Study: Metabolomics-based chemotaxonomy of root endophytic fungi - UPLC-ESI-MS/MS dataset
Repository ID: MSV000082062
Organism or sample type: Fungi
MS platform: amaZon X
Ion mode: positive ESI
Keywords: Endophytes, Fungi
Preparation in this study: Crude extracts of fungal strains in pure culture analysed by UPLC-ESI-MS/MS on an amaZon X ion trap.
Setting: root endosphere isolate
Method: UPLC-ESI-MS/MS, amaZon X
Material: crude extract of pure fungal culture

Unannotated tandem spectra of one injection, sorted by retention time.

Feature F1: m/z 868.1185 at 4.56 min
[412.021]=100
[414.120]=68
[721.373]=64
[722.442]=271
[723.323]=189
[724.448]=113
[850.533]=242
[851.411]=100
[866.423]=999
[866.581]=214

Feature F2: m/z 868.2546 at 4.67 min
[378.074]=428
[378.261]=118
[396.121]=82
[414.116]=287
[722.377]=999
[723.366]=537
[724.372]=158
[850.426]=377
[851.458]=249
[866.476]=173

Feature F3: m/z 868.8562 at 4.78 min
[378.094]=37
[414.133]=32
[416.143]=34
[722.380]=91
[724.446]=81
[850.451]=999
[850.637]=149
[851.480]=445
[851.666]=41
[852.448]=86

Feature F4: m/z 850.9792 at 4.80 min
[396.112]=186
[397.093]=366
[424.087]=171
[505.023]=202
[704.333]=999
[704.587]=296
[705.398]=337
[706.289]=605
[706.541]=431
[834.087]=247

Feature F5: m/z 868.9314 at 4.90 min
[398.178]=469
[399.137]=152
[706.443]=497
[707.420]=409
[708.436]=128
[722.443]=531
[723.398]=459
[850.499]=999
[851.465]=447
[866.434]=126

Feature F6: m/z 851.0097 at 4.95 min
[398.153]=213
[399.107]=63
[560.336]=44
[706.422]=999
[706.620]=140
[707.377]=360

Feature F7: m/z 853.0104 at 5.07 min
[398.160]=229
[399.189]=102
[706.430]=999
[706.737]=37
[707.414]=694
[707.629]=100
[708.389]=240
[709.366]=47

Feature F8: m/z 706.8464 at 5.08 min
[380.126]=33
[398.117]=334
[398.301]=63
[399.124]=51
[400.147]=32
[560.258]=999
[560.492]=92
[561.280]=407
[561.518]=33
[562.300]=124

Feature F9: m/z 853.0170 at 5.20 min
[380.166]=41
[398.171]=293
[399.165]=98
[706.424]=999
[707.398]=762
[708.410]=230
[709.470]=42
[850.621]=53

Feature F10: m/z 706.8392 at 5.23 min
[380.223]=52
[398.128]=388
[399.129]=122
[560.256]=999
[560.492]=35
[561.239]=404
[562.276]=124

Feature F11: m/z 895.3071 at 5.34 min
[398.192]=908
[706.399]=999
[707.347]=965
[708.410]=381
[748.500]=639
[749.475]=654
[834.504]=928
[835.482]=500
[878.587]=773
[879.488]=466

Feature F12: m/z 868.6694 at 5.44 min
[707.335]=106
[722.380]=194
[723.391]=222
[836.449]=848
[837.557]=336
[838.397]=155
[850.524]=999
[851.487]=873
[852.405]=141
[866.483]=822
